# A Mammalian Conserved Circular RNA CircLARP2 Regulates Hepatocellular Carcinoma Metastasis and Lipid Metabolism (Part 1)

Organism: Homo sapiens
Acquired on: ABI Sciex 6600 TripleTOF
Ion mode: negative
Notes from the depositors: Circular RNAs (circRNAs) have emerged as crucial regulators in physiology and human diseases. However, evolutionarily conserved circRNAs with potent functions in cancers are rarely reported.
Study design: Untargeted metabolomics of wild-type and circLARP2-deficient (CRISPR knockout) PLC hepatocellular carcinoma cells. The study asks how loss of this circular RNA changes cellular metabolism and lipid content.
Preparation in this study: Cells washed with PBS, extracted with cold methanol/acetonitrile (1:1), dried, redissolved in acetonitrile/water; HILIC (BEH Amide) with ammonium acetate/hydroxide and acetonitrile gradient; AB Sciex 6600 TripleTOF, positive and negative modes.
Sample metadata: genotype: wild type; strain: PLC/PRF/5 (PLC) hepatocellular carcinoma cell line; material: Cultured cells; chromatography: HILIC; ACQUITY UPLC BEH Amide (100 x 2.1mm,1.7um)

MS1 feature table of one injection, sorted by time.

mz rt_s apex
362.7157 115 1.1e5
342.2664 115 1.0e5
281.2495 117 1.2e6
838.2989 117 2.1e5
583.3389 117 1.2e5
582.2384 117 1.1e5
335.2274 117 1.1e5
558.3176 117 1.1e5
711.2709 117 1.0e5
786.2835 117 1.0e5
702.3241 118 8.4e5
480.2758 118 4.2e5
470.3504 118 2.4e5
1155.6853 118 2.0e5
906.2865 118 1.3e5
848.2521 118 1.3e5
696.3071 119 5.3e5
764.2944 119 4.4e5
770.3113 119 3.8e5
520.2680 119 3.7e5
832.2828 119 3.5e5
1087.6980 119 2.6e5
231.9322 119 2.5e5
528.3113 119 2.2e5
900.2694 119 2.0e5
692.2943 119 1.4e5
395.2483 119 1.3e5
566.1068 119 1.0e5
556.3209 120 2.7e5
624.3072 120 1.7e5
392.2820 120 1.6e5
588.2554 120 1.3e5
999.6452 120 1.3e5
397.3086 120 1.2e5
968.2570 120 1.2e5
642.3802 120 1.2e5
680.3289 120 1.1e5
618.3151 120 1.1e5
650.3090 120 1.0e5
409.3449 121 9.2e5
390.2698 122 5.0e5
676.2422 122 2.2e5
421.2643 122 1.4e5
667.3103 122 1.3e5
477.3329 122 1.3e5
546.2836 123 1.1e6
812.2172 123 1.2e5
614.2716 124 3.7e5
574.2782 124 2.7e5
682.2596 124 1.9e5
744.2296 124 1.6e5
636.2499 124 1.4e5
608.2544 125 2.7e5
447.2768 125 1.7e5
623.3823 125 1.6e5
536.2545 125 1.4e5
416.2852 125 1.4e5
750.2469 125 1.1e5
464.3165 126 7.7e5
664.4224 126 4.7e5
592.3259 126 1.9e5
437.2480 126 1.6e5
475.2465 127 2.3e5
527.3439 127 1.1e5
554.3269 127 1.1e5
592.3644 128 1.8e5
371.2389 131 2.5e5
555.3521 131 9.8e4
368.2821 132 1.4e5
511.3063 132 1.2e5
550.3537 133 7.0e5
655.4244 133 3.8e5
526.3539 133 3.5e5
490.3324 133 2.9e5
690.4379 133 1.3e5
373.2609 133 1.3e5
363.2322 133 1.1e5
494.3273 133 1.0e5
339.2014 133 1.0e5
265.1490 134 5.4e5
433.2741 134 4.1e5
314.2269 134 3.7e5
554.3484 134 3.2e5
324.2558 134 2.8e5
409.2757 134 2.4e5
423.2770 134 2.3e5
466.3329 134 1.7e5
293.1771 134 1.1e5
418.2975 134 1.1e5
618.3411 134 1.0e5
504.2732 135 1.1e6
572.2611 135 4.6e5
566.2436 135 2.9e5
413.2480 135 2.7e5
415.2653 135 2.5e5
702.2199 135 2.0e5
708.2363 135 1.5e5
691.4015 135 9.8e4
520.2375 135 9.8e4
634.2321 136 3.2e5
640.2490 136 2.9e5
300.9032 136 2.0e5
494.2444 136 1.8e5
311.1699 136 1.5e5
770.2065 136 1.1e5
588.2256 136 1.0e5
552.3699 137 2.7e5
435.2902 137 1.8e5
580.3643 138 1.5e5
466.2961 138 1.3e5
492.3483 138 1.2e5
530.2888 141 3.0e5
312.2558 141 1.6e5
598.2766 141 1.2e5
694.4332 144 2.9e5
720.4493 147 1.0e5
358.2439 149 1.9e5
349.2435 149 1.6e5
338.2717 150 9.7e4
334.2534 153 1.3e5
344.2822 154 2.2e5
451.2853 154 1.2e5
307.2768 156 1.3e5
339.2666 156 1.3e5
589.2180 156 1.1e5
453.2426 157 7.1e5
351.2669 157 5.3e5
521.2301 157 2.3e5
515.2130 157 2.0e5
583.2009 157 1.6e5
443.2135 157 1.1e5
735.4446 158 4.9e5
328.2330 159 3.4e5
396.2207 159 2.5e5
803.4324 159 1.2e5
388.3086 159 1.2e5
651.1887 159 9.8e4
772.3273 161 1.3e5
508.3428 162 1.3e6
636.3521 162 5.0e5
704.3400 162 2.6e5
558.3356 162 1.4e5
834.2986 162 1.2e5
698.3233 162 1.0e5
360.2691 163 3.5e5
377.2837 163 1.6e5
225.8978 163 1.6e5
447.3499 163 1.2e5
766.3106 163 1.2e5
411.2703 164 9.7e5
370.2977 164 5.6e5
450.3010 164 3.3e5
479.2582 164 3.0e5
463.2909 165 2.0e5
327.2344 166 7.3e5
594.3801 166 6.5e5
423.2803 166 5.9e5
300.2556 166 1.6e5
525.1804 166 1.6e5
534.3587 166 1.6e5
593.1682 166 1.4e5
290.2269 166 1.4e5
354.2487 166 1.2e5
356.2822 166 1.1e5
669.3975 166 9.8e4
395.2219 167 3.5e5
457.1931 167 3.2e5
463.2100 167 1.6e5
632.3749 167 1.1e5
301.9220 168 1.0e5
464.1652 171 1.0e5
616.2873 172 2.9e5
610.2698 172 2.0e5
752.2620 172 1.2e5
548.2993 173 7.9e5
678.2579 173 2.0e5
283.2653 173 1.7e5
684.2755 173 1.6e5
583.2585 173 1.5e5
746.2456 173 1.2e5
389.1777 173 1.2e5
487.1197 173 1.1e5
418.1311 173 1.1e5
449.2961 173 1.0e5
227.2021 174 1.1e6
316.2423 174 6.8e5
295.1901 174 5.7e5
357.1610 174 5.6e5
294.9544 174 3.4e5
325.1856 174 3.3e5
401.0794 174 3.2e5
339.2014 174 3.0e5
482.8791 174 2.9e5
388.8754 174 2.4e5
363.1783 174 2.0e5
425.1485 174 2.0e5
561.1237 174 1.9e5
592.8390 174 1.8e5
400.9106 174 1.8e5
285.9096 174 1.7e5
371.9024 174 1.7e5
346.9034 174 1.7e5
493.1364 174 1.6e5
316.8884 174 1.5e5
239.9036 174 1.4e5
233.9313 174 1.4e5
260.9171 174 1.4e5
431.1653 174 1.4e5
207.9315 174 1.3e5
416.8968 174 1.3e5
439.8898 174 1.3e5
226.9184 174 1.3e5
322.9152 174 1.3e5
297.1539 174 1.2e5
476.8618 174 1.2e5
282.9370 174 1.1e5
446.9075 175 1.0e6
440.8904 175 9.0e5
288.9375 175 7.7e5
508.8780 175 7.1e5
514.8950 175 6.6e5
256.9559 175 6.3e5
226.9665 175 6.0e5
230.9563 175 4.7e5
326.9051 175 4.5e5
576.8657 175 4.5e5
452.9245 175 4.5e5
311.1698 175 3.5e5
278.9159 175 3.2e5
271.2289 175 3.1e5
414.8912 175 3.0e5
248.9007 175 2.8e5
462.8809 175 2.7e5
293.1769 175 2.7e5
570.8486 175 2.6e5
249.9788 175 2.5e5
644.8535 175 2.5e5
204.9570 175 2.4e5
264.9354 175 2.3e5
318.2394 175 2.3e5
351.0137 175 2.3e5
524.8510 175 2.2e5
650.8705 175 2.0e5
254.9269 175 2.0e5
231.9322 175 2.0e5
365.8857 175 1.6e5
303.9146 175 1.5e5
712.8416 175 1.5e5
618.8542 175 1.4e5
226.9280 175 1.4e5
534.3220 175 1.4e5
316.8981 175 1.3e5
311.2029 175 1.2e5
660.8277 175 1.2e5
666.8452 175 1.2e5
294.9159 175 1.1e5
336.9430 175 1.1e5
306.9385 175 1.1e5
425.2924 175 1.1e5
301.9255 175 1.1e5
433.8733 175 1.0e5
372.9028 176 9.1e5
203.0603 176 8.0e5
506.3271 176 6.8e5
320.8875 176 4.9e5
582.8826 176 4.6e5
258.9170 176 4.5e5
280.2655 176 3.5e5
434.8732 176 2.5e5
456.8637 176 2.4e5
502.8611 176 2.2e5
530.8683 176 2.1e5
224.9389 176 1.7e5
328.9051 176 1.5e5
706.8241 176 1.5e5
343.9962 176 1.3e5
574.3150 176 1.3e5
246.9371 176 1.1e5
384.8866 176 1.1e5
322.8881 176 1.0e5
468.8990 176 1.0e5
546.8552 176 9.8e4
620.8596 176 9.8e4
484.8848 176 9.7e4
265.1488 178 9.5e5
394.8926 178 6.2e5
217.1126 178 2.2e5
248.9102 178 2.0e5
638.8361 178 2.0e5
236.1060 178 1.8e5
418.3006 178 1.8e5
262.9382 178 1.6e5
444.3169 178 1.6e5
317.2457 178 1.5e5
240.9115 178 1.3e5
588.8997 178 1.3e5
360.9149 178 1.2e5
718.8586 178 1.2e5
544.8492 178 1.2e5
526.8511 178 1.0e5
680.8244 178 9.9e4
254.9180 179 2.1e5
243.9476 179 2.1e5
658.3923 179 2.0e5
356.9250 179 1.8e5
332.9233 179 1.8e5
308.9080 179 1.3e5
268.9552 179 1.1e5
301.2185 179 1.0e5
290.9350 179 1.0e5
317.9524 179 1.0e5
401.2922 180 8.8e5
321.2058 180 5.9e5
383.1767 180 5.6e5
474.1941 180 4.9e5
255.2338 180 4.0e5
451.1647 180 3.2e5
389.1938 180 2.6e5
445.2403 180 2.5e5
520.9118 180 2.2e5
311.9356 180 2.0e5
403.2657 180 1.9e5
424.9131 180 1.6e5
612.8369 180 1.6e5
419.2411 180 1.5e5
598.8570 180 1.3e5
221.1551 180 1.1e5
398.9134 180 1.1e5
672.1408 180 9.9e4
582.3800 180 9.7e4
435.2897 181 5.0e5
667.5358 181 2.8e5
362.9423 181 2.6e5
550.8666 181 2.4e5
519.1519 181 2.3e5
587.1398 181 2.3e5
457.1817 181 1.7e5
542.1817 181 1.5e5
478.3922 181 1.5e5
513.1347 181 1.3e5
655.1274 181 1.1e5
498.8508 181 1.0e5
256.9964 181 1.0e5
735.5241 181 1.0e5
303.2341 182 4.9e5
391.2635 182 3.1e5
371.2219 182 2.5e5
392.2670 182 1.7e5
352.9210 182 1.4e5
620.3571 182 1.4e5
492.9007 182 1.1e5
286.9709 182 1.1e5
354.9586 182 1.1e5
501.1804 182 1.0e5
552.3693 183 8.3e5
433.1922 183 2.0e5
492.3481 184 3.4e5
399.2703 190 4.8e5
467.2586 190 1.3e5
554.3851 194 1.1e5
532.3045 199 4.3e5
425.2862 199 1.6e5
600.2927 199 1.5e5
594.2756 199 1.1e5
662.2635 199 1.0e5
668.2805 200 1.1e5
340.2873 208 3.2e5
411.2922 216 2.2e5
377.2747 221 1.5e5
595.2650 226 2.0e5
550.2848 226 1.7e5
533.2940 227 8.3e5
601.2819 227 2.2e5
669.2701 227 1.3e5
731.2405 227 1.2e5
663.2527 228 1.7e5
523.2652 228 1.1e5
799.2275 228 1.0e5
372.3134 229 2.3e5
362.2847 229 1.3e5
413.2861 232 3.8e5
481.2742 233 1.2e5
462.3283 234 1.4e5
365.2535 237 1.3e5
596.3961 238 1.7e5
478.3325 244 1.0e5
451.3119 247 1.4e5
430.8626 250 1.1e5
403.3079 254 1.4e5
651.1259 256 1.4e5
355.1596 257 6.2e5
385.1922 257 5.6e5
323.2216 257 3.4e5
393.2792 257 3.2e5
453.1801 257 2.7e5
521.1675 257 2.6e5
391.2095 257 2.0e5
595.4277 257 1.8e5
731.4034 257 1.8e5
663.4156 257 1.7e5
